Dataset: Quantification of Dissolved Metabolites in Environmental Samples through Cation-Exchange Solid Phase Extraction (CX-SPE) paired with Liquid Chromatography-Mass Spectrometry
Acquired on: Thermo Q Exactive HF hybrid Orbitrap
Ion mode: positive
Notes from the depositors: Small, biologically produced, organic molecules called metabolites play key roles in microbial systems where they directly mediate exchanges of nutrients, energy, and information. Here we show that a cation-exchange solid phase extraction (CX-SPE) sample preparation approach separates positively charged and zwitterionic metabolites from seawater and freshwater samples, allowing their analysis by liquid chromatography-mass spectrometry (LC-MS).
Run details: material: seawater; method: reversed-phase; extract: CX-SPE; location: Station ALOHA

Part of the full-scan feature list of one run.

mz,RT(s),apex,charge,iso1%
206.894,40,3.7e5,-,-
406.683,40,3.4e5,-,-
152.029,40,3.1e5,-,-
224.865,40,3.0e5,-,-
437.102,40,2.3e5,-,-
493.063,40,2.3e5,-,-
509.037,40,2.0e5,-,-
448.668,40,2.0e5,-,-
230.810,40,1.9e5,-,-
408.680,40,1.7e5,-,-
177.025,40,1.7e5,-,-
462.645,40,1.6e5,-,-
116.891,40,1.6e5,-,-
165.988,40,1.5e5,-,-
200.923,40,1.4e5,-,-
511.034,40,1.3e5,-,-
422.657,40,1.3e5,-,-
164.029,40,1.2e5,-,-
450.665,40,1.1e5,-,-
478.619,40,1.1e5,-,-
522.601,40,1.0e5,-,-
434.101,40,1.0e5,-,-
466.639,40,1.0e5,-,-
480.616,40,8.8e4,-,-
215.913,40,8.6e4,-,-
364.699,40,8.5e4,-,-
211.960,40,8.1e4,-,-
226.951,41,5.2e5,-,-
222.868,41,4.4e5,-,-
90.977,41,4.3e5,-,-
185.042,41,4.3e5,-,-
242.926,41,4.2e5,-,-
158.964,41,3.5e5,-,-
218.920,41,2.8e5,-,-
234.894,41,2.7e5,-,-
189.985,41,2.5e5,-,-
248.871,41,2.4e5,-,-
137.038,41,2.3e5,-,-
192.024,41,2.1e5,-,-
453.076,41,1.9e5,-,-
207.028,41,1.8e5,-,-
238.842,41,1.7e5,-,-
223.960,41,1.4e5,-,-
124.898,41,1.3e5,-,-
126.895,41,1.2e5,-,-
220.935,41,1.2e5,-,-
191.040,41,1.1e5,-,-
201.038,41,1.0e5,-,-
120.003,41,9.9e4,-,-
181.899,41,4.8e5,-,-
149.956,41,3.0e5,-,-
445.133,41,2.3e5,-,-
520.082,41,1.9e5,-,-
152.092,41,1.6e5,-,-
174.938,41,1.3e5,-,-
282.851,41,4.9e5,-,-
268.874,41,4.1e5,-,-
125.939,41,3.1e5,-,-
257.906,41,2.2e5,-,-
175.954,41,2.1e5,-,-
334.876,41,2.0e5,-,-
241.932,41,1.9e5,-,-
213.036,41,1.8e5,-,-
536.056,41,1.7e5,-,-
179.056,41,1.7e5,-,-
92.071,41,1.7e5,-,-
188.035,41,1.2e5,-,-
175.119,41,1.1e5,-,-
284.917,41,1.1e5,-,-
495.799,42,5.2e5,-,-
194.120,42,4.8e5,-,-
103.051,42,4.3e5,-,-
265.872,42,4.1e5,-,-
350.850,42,3.6e5,-,-
240.866,42,3.4e5,-,-
311.868,42,3.3e5,-,-
435.827,42,2.7e5,-,-
249.898,42,2.6e5,-,-
281.846,42,2.2e5,-,-
366.823,42,2.2e5,-,-
451.801,42,1.9e5,-,-
308.134,42,1.4e5,-,-
229.010,42,1.3e5,-,-
170.042,42,8.2e4,-,-
259.148,42,5.0e5,-,-
145.097,42,4.9e5,-,-
152.046,42,4.6e5,-,-
144.982,42,3.8e5,-,-
648.053,42,2.7e5,-,-
171.113,42,2.7e5,-,-
392.116,42,2.5e5,-,-
579.049,42,2.3e5,-,-
372.857,42,2.3e5,-,-
632.079,42,2.1e5,-,-
461.120,42,2.1e5,-,-
356.883,42,2.0e5,-,-
180.087,42,2.0e5,-,-
227.954,42,1.9e5,-,-
287.879,42,1.8e5,-,-
477.094,42,1.6e5,-,-
